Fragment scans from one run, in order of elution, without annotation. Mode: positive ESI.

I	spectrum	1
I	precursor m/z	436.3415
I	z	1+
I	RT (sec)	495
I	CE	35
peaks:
	(391.0980) 100

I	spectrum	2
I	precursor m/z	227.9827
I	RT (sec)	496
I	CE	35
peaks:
	(186.9253) 100

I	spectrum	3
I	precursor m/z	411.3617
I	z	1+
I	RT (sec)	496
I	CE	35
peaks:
	(393.4352) 100
	(392.6842) 6
	(383.6934) 7
	(373.2086) 5
	(369.2222) 10
	(301.3196) 10
	(295.1954) 4
	(271.1464) 8
	(267.3041) 9
	(253.1175) 12
	(243.2721) 5
	(229.0035) 4
	(203.1633) 10
	(175.1284) 10
	(173.0855) 7
	(163.0302) 4
	(159.0467) 7
	(156.9353) 18

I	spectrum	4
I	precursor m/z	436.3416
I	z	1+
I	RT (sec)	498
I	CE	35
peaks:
	(391.1551) 100
	(390.4005) 11

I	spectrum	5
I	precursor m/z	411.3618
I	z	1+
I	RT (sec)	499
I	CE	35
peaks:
	(401.0836) 6
	(393.3777) 100
	(371.0801) 5
	(370.0625) 5
	(352.9818) 5
	(343.6938) 6
	(323.1905) 6
	(310.3198) 8
	(295.1088) 7
	(257.2611) 12
	(253.2415) 17
	(229.0783) 4
	(211.1682) 8
	(203.0265) 12
	(201.2384) 7
	(197.1207) 11
	(185.1396) 4
	(177.1279) 13
	(175.1959) 11
	(162.9812) 16
	(159.0768) 12
	(157.0851) 18
	(149.0928) 8

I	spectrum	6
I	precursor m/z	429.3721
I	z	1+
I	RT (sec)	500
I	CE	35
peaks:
	(411.3952) 100
	(393.4606) 22
	(387.8807) 4
	(387.2327) 5
	(371.0772) 5
	(341.3093) 5
	(331.2381) 8
	(313.2307) 4
	(311.3499) 4
	(289.1624) 9
	(253.2892) 4
	(246.9941) 7
	(233.2406) 6
	(229.1833) 6
	(177.1841) 13

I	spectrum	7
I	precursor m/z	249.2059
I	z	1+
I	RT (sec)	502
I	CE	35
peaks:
	(231.0896) 26
	(207.9374) 6
	(205.0279) 4
	(193.0625) 7
	(174.9944) 7
	(173.0135) 100
	(117.0124) 14
	(114.8762) 38
	(100.8697) 4

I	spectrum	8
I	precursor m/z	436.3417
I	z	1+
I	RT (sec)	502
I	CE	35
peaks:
	(432.8095) 7
	(423.4406) 5
	(419.4638) 29
	(414.0432) 4
	(402.3397) 6
	(395.9585) 6
	(392.1567) 100
	(391.3687) 54
	(283.0630) 16

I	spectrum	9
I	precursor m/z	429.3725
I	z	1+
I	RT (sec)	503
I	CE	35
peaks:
	(421.1931) 6
	(411.4626) 100
	(394.0516) 4
	(393.4078) 37
	(388.0058) 8
	(383.1316) 15
	(367.9167) 5
	(366.3228) 6
	(353.1089) 7
	(326.2910) 4
	(285.2240) 14
	(275.2537) 5
	(247.2168) 6
	(231.1830) 4
	(206.9727) 5
	(164.9624) 5

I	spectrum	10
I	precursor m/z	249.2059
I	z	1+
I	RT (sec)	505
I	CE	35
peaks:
	(231.0403) 21
	(207.9697) 10
	(203.1506) 11
	(193.1425) 5
	(174.8411) 5
	(173.0249) 100
	(116.9492) 13
	(114.9221) 28

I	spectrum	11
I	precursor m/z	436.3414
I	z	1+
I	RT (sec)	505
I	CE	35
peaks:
	(419.3935) 17
	(418.5155) 6
	(409.1936) 9
	(395.9761) 7
	(392.1755) 100
	(391.0420) 57
	(363.9799) 6
	(331.1324) 4
	(311.0011) 4
	(283.2982) 4
	(264.9427) 4
	(177.1182) 4

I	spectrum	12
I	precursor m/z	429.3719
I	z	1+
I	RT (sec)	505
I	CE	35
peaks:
	(410.9933) 100
	(409.0754) 7
	(401.4922) 14
	(393.4559) 26
	(382.9070) 5
	(371.0896) 4
	(367.3056) 5
	(331.0785) 5
	(327.4020) 5
	(323.3174) 6
	(317.2387) 20
	(315.1082) 4
	(310.8364) 6
	(309.1792) 11
	(303.1904) 7
	(301.0779) 10
	(289.2994) 6
	(288.1484) 11
	(287.2316) 4
	(286.1733) 4
	(283.0841) 6
	(275.1709) 17
	(270.1643) 7
	(260.9785) 7
	(259.2675) 5
	(247.2916) 11
	(233.2011) 8
	(220.8861) 4
	(207.2636) 4
	(205.2105) 5
	(201.1920) 7
	(185.0637) 4
	(179.2230) 4
	(161.1294) 15
	(154.9517) 5

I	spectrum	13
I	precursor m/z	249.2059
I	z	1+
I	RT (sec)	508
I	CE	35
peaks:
	(231.1163) 22
	(207.8255) 14
	(204.9871) 6
	(193.0440) 5
	(175.0737) 8
	(173.0540) 100
	(116.9442) 11
	(114.9296) 32
	(100.9256) 5

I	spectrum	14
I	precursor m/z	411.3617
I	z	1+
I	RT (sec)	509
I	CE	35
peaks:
	(395.3887) 100
	(385.3494) 7
	(353.7269) 6
	(255.2649) 6
	(227.2175) 4
	(159.0217) 8

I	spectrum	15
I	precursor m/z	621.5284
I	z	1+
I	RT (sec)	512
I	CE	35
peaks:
	(602.8719) 56
	(411.1826) 89
	(371.3194) 100
	(313.1302) 51

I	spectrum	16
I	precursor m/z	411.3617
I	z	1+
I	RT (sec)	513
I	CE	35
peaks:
	(395.4448) 100
	(385.3776) 7
	(333.2894) 4
	(325.3175) 6
	(300.9205) 5
	(273.2915) 9

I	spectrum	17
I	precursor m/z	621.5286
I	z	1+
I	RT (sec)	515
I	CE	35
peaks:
	(603.4144) 47
	(594.7972) 95
	(576.5178) 100
	(563.4676) 37
	(255.2342) 51
	(253.9953) 47

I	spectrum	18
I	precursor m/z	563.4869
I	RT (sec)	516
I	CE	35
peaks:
	(546.0891) 31
	(545.2618) 100
	(527.3249) 14
	(522.7949) 16
	(461.3736) 14
	(458.5356) 22
	(428.0811) 22
	(371.1541) 14
	(324.2171) 16
	(313.1208) 47
	(309.8020) 19

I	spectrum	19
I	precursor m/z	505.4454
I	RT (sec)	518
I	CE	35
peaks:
	(497.1324) 36
	(487.1253) 89
	(476.7091) 20
	(460.3872) 100
	(416.3999) 62
	(330.7159) 25
	(313.1793) 100
	(272.8781) 25
	(195.0587) 38
	(139.0814) 33

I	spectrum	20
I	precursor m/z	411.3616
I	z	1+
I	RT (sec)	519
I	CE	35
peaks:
	(396.2480) 16
	(394.8816) 100
	(392.4145) 28
	(385.4151) 40
	(377.3877) 22
	(372.0005) 11
	(370.3535) 11
	(355.2293) 8
	(351.7234) 8
	(350.8770) 11
	(343.3730) 7
	(338.7861) 28
	(327.2375) 23
	(311.3258) 14
	(301.1535) 68
	(297.9807) 12
	(296.7303) 35
	(285.3344) 23
	(279.1969) 10
	(273.2287) 47
	(255.2398) 38
	(254.1993) 6
	(245.0191) 21
	(239.2547) 10
	(231.1052) 9
	(227.1844) 6
	(219.1520) 15
	(215.2556) 21
	(201.1363) 13
	(173.1217) 32
	(159.1079) 17
	(157.0309) 18
	(149.0608) 8
	(144.9597) 20
	(130.9897) 9

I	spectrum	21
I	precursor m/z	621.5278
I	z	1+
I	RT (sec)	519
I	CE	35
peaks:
	(611.9345) 100
	(603.6436) 41
	(487.3600) 54
	(371.1746) 41
	(354.2078) 54
	(254.8777) 54

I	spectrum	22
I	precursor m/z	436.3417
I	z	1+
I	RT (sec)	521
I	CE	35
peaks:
	(391.1053) 100
	(149.0039) 4

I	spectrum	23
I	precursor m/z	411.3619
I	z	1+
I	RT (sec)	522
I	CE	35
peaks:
	(393.4401) 100
	(387.7498) 6
	(383.3806) 19
	(369.8773) 14
	(369.0288) 4
	(367.0904) 6
	(365.0379) 9
	(337.8780) 9
	(325.3063) 6
	(322.8874) 9
	(315.3251) 12
	(313.2969) 17
	(297.3207) 8
	(295.3135) 10
	(285.3521) 9
	(253.1503) 29
	(243.2874) 16
	(241.0644) 4
	(239.2695) 17
	(224.9758) 4
	(210.9952) 10
	(201.1325) 7
	(187.0672) 11
	(175.0601) 14
	(163.1165) 14
	(161.0555) 11
	(157.0779) 21
	(145.0001) 7

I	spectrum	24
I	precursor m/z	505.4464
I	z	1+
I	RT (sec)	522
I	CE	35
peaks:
	(488.5293) 9
	(486.4846) 14
	(484.1633) 20
	(481.1256) 11
	(425.2451) 13
	(370.9539) 22
	(313.1432) 42
	(297.3265) 11
	(266.2079) 19
	(255.1521) 100
	(231.0872) 20

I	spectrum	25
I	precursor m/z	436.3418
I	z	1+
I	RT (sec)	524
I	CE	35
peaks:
	(418.3280) 8
	(391.0783) 100

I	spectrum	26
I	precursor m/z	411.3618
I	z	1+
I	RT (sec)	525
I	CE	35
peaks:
	(395.9170) 8
	(393.4096) 100
	(383.3143) 7
	(378.7272) 9
	(370.9249) 6
	(370.3148) 14
	(369.1102) 13
	(365.3792) 21
	(331.0031) 5
	(315.7384) 4
	(307.1133) 12
	(299.3344) 9
	(283.2824) 7
	(281.3297) 5
	(271.2451) 9
	(253.0074) 5
	(229.2452) 9
	(226.9929) 7
	(215.0903) 7
	(207.1934) 8
	(175.0899) 5
	(172.9967) 11
	(171.1123) 5
	(163.1881) 4
	(157.0850) 4
	(142.0718) 7
	(135.0723) 6

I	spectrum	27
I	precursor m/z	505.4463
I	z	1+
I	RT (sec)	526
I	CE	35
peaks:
	(487.7723) 39
	(487.1371) 13
	(464.1975) 13
	(398.9389) 23
	(375.0113) 12
	(371.1046) 18
	(313.0876) 100
	(309.3509) 12
	(255.1298) 38
	(213.0682) 11
	(162.9237) 20

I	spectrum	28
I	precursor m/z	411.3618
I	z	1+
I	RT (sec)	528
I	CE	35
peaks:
	(396.1390) 7
	(394.1042) 15
	(393.3794) 100
	(369.7329) 28
	(364.9332) 6
	(347.2003) 7
	(343.2000) 7
	(341.7668) 7
	(333.3085) 9
	(327.0908) 7
	(313.0278) 9
	(309.3166) 8
	(299.7305) 14
	(273.2237) 14
	(271.2574) 21
	(269.2420) 7
	(267.1826) 8
	(253.0840) 11
	(243.2552) 25
	(239.2376) 24
	(215.1411) 9
	(205.0808) 8
	(201.1771) 16
	(183.1117) 6
	(159.0574) 6
	(156.8902) 23
	(145.1882) 31
	(141.8553) 9
	(134.9938) 6
	(131.0002) 21

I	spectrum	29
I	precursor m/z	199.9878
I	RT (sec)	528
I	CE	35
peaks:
	(158.9290) 100

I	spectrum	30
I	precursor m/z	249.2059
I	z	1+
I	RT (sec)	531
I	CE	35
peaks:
	(231.0253) 23
	(207.9529) 5
	(175.0474) 6
	(172.9760) 100
	(116.9091) 14
	(114.9093) 29

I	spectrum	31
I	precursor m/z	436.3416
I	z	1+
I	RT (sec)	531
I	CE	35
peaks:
	(422.7639) 5
	(419.3123) 18
	(396.0694) 7
	(391.8892) 100
	(391.1485) 23
	(361.9475) 5
	(349.2861) 5
	(295.3450) 7
	(283.1303) 13
	(265.1704) 5
	(251.2377) 4

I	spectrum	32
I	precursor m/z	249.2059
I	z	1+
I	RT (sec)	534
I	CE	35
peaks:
	(230.9861) 17
	(207.9191) 12
	(174.8964) 5
	(172.9343) 100
	(117.0295) 14
	(114.9167) 32
	(100.9691) 6

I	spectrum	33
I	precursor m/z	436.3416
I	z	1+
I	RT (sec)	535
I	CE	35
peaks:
	(408.7166) 7
	(396.1353) 5
	(392.1461) 100
	(391.3029) 39
	(367.2440) 10
	(237.2141) 4

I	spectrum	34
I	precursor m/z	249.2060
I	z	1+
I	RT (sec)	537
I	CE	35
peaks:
	(231.0953) 22
	(204.9823) 5
	(202.8823) 6
	(175.0229) 4
	(173.0134) 100
	(116.9017) 8
	(114.9255) 29

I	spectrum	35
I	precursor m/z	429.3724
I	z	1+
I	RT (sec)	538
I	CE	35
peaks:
	(411.4147) 100
	(393.4586) 24
	(327.0873) 5
	(311.1909) 5
	(307.8553) 4
	(221.1106) 6
	(171.0717) 6
	(165.2034) 4

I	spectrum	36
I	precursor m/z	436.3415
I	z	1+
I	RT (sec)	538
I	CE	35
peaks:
	(412.3575) 5
	(392.1698) 100
	(391.1783) 27
	(347.3013) 5
	(261.1791) 5
	(216.8821) 8
	(213.1783) 6

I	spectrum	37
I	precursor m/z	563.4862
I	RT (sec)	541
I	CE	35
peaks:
	(545.0419) 100
	(535.1627) 26
	(522.5912) 30
	(415.4299) 19
	(335.0548) 16
	(313.3239) 21
	(255.2827) 14

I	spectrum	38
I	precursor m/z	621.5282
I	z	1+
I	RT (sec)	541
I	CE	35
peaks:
	(607.2181) 42
	(606.3782) 45
	(593.6155) 39
	(313.1124) 72
	(255.0224) 100
	(232.9420) 33

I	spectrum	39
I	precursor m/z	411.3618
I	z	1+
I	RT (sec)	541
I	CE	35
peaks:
	(398.0441) 9
	(394.8146) 100
	(393.7483) 22
	(392.9828) 25
	(385.1921) 24
	(383.0938) 15
	(377.7092) 9
	(371.4144) 25
	(367.2282) 15
	(355.2343) 23
	(351.2864) 8
	(339.9693) 21
	(311.3651) 30
	(309.3640) 14
	(301.1745) 24
	(297.2126) 73
	(276.1478) 22
	(273.2354) 19
	(259.2996) 18
	(255.1339) 51
	(241.1683) 45
	(228.8726) 15
	(221.2015) 13
	(219.2381) 15
	(215.1219) 17
	(202.1441) 9
	(199.1304) 23
	(197.2271) 12
	(189.1793) 17
	(186.9762) 20
	(159.0838) 15
	(145.1010) 16

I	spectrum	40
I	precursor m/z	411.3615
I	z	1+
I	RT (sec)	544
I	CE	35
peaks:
	(395.3976) 100
	(385.2096) 5
	(355.1189) 9
	(301.1700) 7
	(297.3353) 6
	(275.2246) 5
	(273.2678) 8
	(255.2020) 6
	(241.1807) 5
	(219.1796) 5
	(213.2608) 4

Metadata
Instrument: LTQ-FT (Thermo Fisher Scientific)
This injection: blank or medium control
Dataset: LC-MS analysis of parsley
Repository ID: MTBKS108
